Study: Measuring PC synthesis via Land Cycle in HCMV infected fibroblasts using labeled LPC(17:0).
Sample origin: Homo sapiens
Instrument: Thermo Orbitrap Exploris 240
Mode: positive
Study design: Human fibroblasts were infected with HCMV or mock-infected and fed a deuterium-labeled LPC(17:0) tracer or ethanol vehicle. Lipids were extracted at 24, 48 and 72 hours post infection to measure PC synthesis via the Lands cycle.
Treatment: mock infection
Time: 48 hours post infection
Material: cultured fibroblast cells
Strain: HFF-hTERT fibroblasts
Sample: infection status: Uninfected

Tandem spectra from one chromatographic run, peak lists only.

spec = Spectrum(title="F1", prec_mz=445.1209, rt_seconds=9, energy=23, ions=[(74.0262, 37.7), (90.0990, 36.6), (141.9206, 43.3), (175.8682, 37.0), (202.0658, 75.2), (359.0285, 100.0), (411.0958, 40.9)])

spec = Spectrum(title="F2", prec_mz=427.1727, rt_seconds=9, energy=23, ions=[(84.0793, 21.1), (104.9419, 22.9), (112.8891, 21.8), (175.1630, 20.7), (249.7882, 20.5), (427.1717, 100.0)])

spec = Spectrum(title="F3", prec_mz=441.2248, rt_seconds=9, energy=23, ions=[(73.0785, 81.3), (95.3329, 82.3), (99.6228, 89.1), (115.2217, 80.1), (127.7084, 99.3), (185.2392, 91.0), (392.3258, 100.0)])

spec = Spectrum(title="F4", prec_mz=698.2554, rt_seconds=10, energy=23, ions=[(88.9781, 69.3), (102.9418, 84.3), (130.1257, 85.9), (191.0801, 76.9), (202.0593, 100.0), (396.0093, 74.6), (585.4230, 77.3)])

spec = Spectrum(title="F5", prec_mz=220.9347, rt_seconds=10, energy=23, ions=[(88.9780, 27.7), (90.9766, 100.0), (93.0471, 27.9), (104.0889, 35.0), (120.9952, 27.0)])

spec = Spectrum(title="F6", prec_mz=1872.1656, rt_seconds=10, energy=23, ions=[(219.4429, 85.6), (245.5273, 78.0), (286.1420, 86.5), (373.9667, 80.2), (375.5751, 77.2), (605.4079, 81.1), (678.6349, 90.5), (751.4836, 96.7), (785.6339, 84.2), (874.0687, 95.5), (1164.2578, 86.5), (1451.1617, 95.5), (1467.3783, 76.1), (1667.9425, 94.2), (1770.8423, 100.0)])

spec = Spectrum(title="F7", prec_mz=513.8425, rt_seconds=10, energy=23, ions=[(65.0295, 84.9), (67.9146, 85.7), (78.1028, 87.9), (91.9621, 99.1), (99.0256, 88.6), (134.0966, 93.7), (172.8902, 92.1), (179.9119, 99.6), (499.3690, 100.0)])

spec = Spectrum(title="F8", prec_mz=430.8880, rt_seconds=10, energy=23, ions=[(54.9814, 50.7), (56.9210, 45.9), (118.1525, 58.7), (139.1729, 53.5), (344.2679, 50.1), (349.0513, 54.7), (361.0265, 100.0), (366.6565, 52.4)])

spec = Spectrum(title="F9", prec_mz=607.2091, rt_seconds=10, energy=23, ions=[(77.4719, 92.4), (90.1494, 100.0), (112.2088, 95.3), (134.7468, 94.0), (142.6788, 99.8), (174.8238, 99.9), (446.0933, 96.2), (603.5546, 93.4)])

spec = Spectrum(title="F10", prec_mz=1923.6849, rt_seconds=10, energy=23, ions=[(173.4427, 56.6), (178.1999, 63.8), (199.8897, 62.3), (202.0656, 100.0), (225.1823, 72.3), (344.6438, 54.6), (442.9970, 60.8), (726.4290, 66.4), (899.0476, 68.1), (957.3125, 64.9)])

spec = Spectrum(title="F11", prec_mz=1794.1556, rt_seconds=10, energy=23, ions=[(207.0601, 79.5), (262.0008, 90.7), (312.9213, 93.3), (448.7056, 89.2), (1314.5039, 100.0)])

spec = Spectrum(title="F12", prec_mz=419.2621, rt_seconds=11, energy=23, ions=[(60.0249, 95.7), (66.0194, 99.9), (202.1302, 98.0), (389.7153, 99.4), (406.7006, 100.0)])

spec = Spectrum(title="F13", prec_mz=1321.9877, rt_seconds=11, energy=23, ions=[(163.0712, 10.2), (270.0939, 9.9), (305.1587, 11.3), (334.2751, 9.8), (581.5223, 11.3), (1030.6721, 11.6), (1031.4489, 10.9), (1078.2684, 12.7), (1321.9779, 100.0)])

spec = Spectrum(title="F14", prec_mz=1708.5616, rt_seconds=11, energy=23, ions=[(160.7631, 87.9), (178.3784, 98.8), (254.7693, 97.7), (326.4104, 91.5), (352.3913, 86.9), (380.2719, 88.3), (423.0813, 100.0)])

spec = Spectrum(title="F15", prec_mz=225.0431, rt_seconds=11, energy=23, ions=[(51.0454, 21.6), (53.9672, 20.3), (58.0297, 21.0), (74.0284, 19.8), (130.9743, 21.7), (141.8372, 21.3), (202.0658, 38.6), (225.0432, 100.0)])

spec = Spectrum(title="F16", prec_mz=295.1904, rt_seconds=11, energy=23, ions=[(75.0852, 94.7), (114.9018, 99.7), (196.2244, 86.6), (245.0527, 70.8), (272.9171, 81.0), (275.9055, 89.0), (295.1883, 100.0)])

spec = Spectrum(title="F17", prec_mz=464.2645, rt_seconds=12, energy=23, ions=[(98.9979, 100.0), (316.2608, 84.9), (331.1776, 95.2), (345.1306, 92.5)])

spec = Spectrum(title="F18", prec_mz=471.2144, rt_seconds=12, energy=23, ions=[(55.1157, 31.1), (107.0270, 37.7), (130.7755, 28.6), (131.6691, 30.3), (166.4793, 38.1), (332.6732, 29.3), (471.2153, 100.0)])

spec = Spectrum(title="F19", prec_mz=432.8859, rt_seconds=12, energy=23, ions=[(55.9093, 83.2), (60.0674, 89.3), (76.8947, 89.5), (165.0934, 89.2), (165.1226, 86.7), (193.8550, 83.7), (263.0206, 86.7), (275.2780, 89.5), (317.2725, 100.0), (399.2144, 88.5)])

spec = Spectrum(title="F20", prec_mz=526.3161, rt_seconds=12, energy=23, ions=[(57.9982, 82.7), (77.0962, 84.3), (97.9139, 78.8), (100.8903, 81.3), (384.1581, 100.0), (407.9431, 98.9)])

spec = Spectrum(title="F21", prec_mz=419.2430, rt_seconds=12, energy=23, ions=[(109.8535, 53.0), (163.9754, 49.5), (202.0654, 100.0), (307.7535, 49.0)])

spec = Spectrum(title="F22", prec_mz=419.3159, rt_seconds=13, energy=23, ions=[(103.6056, 91.6), (118.4620, 87.1), (144.9845, 100.0), (149.4668, 89.2), (261.4763, 80.6), (311.6986, 93.1), (354.3514, 94.1)])

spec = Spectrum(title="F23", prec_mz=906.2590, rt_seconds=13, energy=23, ions=[(146.1040, 85.8), (401.8253, 83.6), (518.4774, 87.0), (546.5705, 100.0), (713.9336, 84.0)])

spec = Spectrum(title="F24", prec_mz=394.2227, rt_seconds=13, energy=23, ions=[(54.4544, 47.7), (56.3453, 47.2), (59.8794, 56.7), (62.1597, 48.5), (78.5515, 56.8), (129.6750, 52.7), (134.2458, 49.6), (139.8128, 45.0), (202.0656, 100.0), (222.5569, 53.7), (300.2370, 53.4)])

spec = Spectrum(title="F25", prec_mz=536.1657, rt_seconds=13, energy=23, ions=[(99.8562, 18.6), (108.0043, 16.5), (110.9058, 17.5), (123.0030, 17.6), (123.1364, 19.6), (128.8269, 17.4), (141.1190, 20.4), (281.0504, 38.3), (299.0612, 100.0), (355.3007, 18.8), (415.0367, 42.1), (447.8550, 21.6), (476.8651, 20.3), (503.1060, 46.3)])

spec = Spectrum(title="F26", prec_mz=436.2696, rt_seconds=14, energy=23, ions=[(84.9117, 97.8), (156.0205, 94.8), (209.9886, 100.0), (242.2038, 89.8), (270.9938, 81.3)])

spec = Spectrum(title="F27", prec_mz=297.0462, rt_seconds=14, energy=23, ions=[(72.0640, 38.5), (169.9515, 28.5), (209.1158, 26.7), (255.2661, 32.1), (262.8836, 28.1), (297.0467, 100.0)])

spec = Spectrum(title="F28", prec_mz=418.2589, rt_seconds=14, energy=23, ions=[(60.0269, 87.8), (88.0732, 83.5), (119.1620, 100.0), (127.0794, 94.8), (131.9586, 93.8), (161.8284, 82.7), (350.8916, 97.4)])

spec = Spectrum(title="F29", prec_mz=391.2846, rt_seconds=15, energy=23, ions=[(50.1349, 73.5), (53.8117, 100.0), (61.4855, 75.7), (69.0382, 74.5), (120.0477, 73.0), (129.7902, 74.2), (135.3057, 77.1), (142.1047, 82.5), (149.2753, 75.8), (162.6947, 81.6), (200.4578, 87.6), (308.5304, 97.6), (371.4817, 87.6)])

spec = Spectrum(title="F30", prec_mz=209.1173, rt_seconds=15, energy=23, ions=[(48.9712, 3.9), (87.9943, 4.4), (109.1488, 5.1), (135.0804, 82.6), (209.1171, 100.0)])
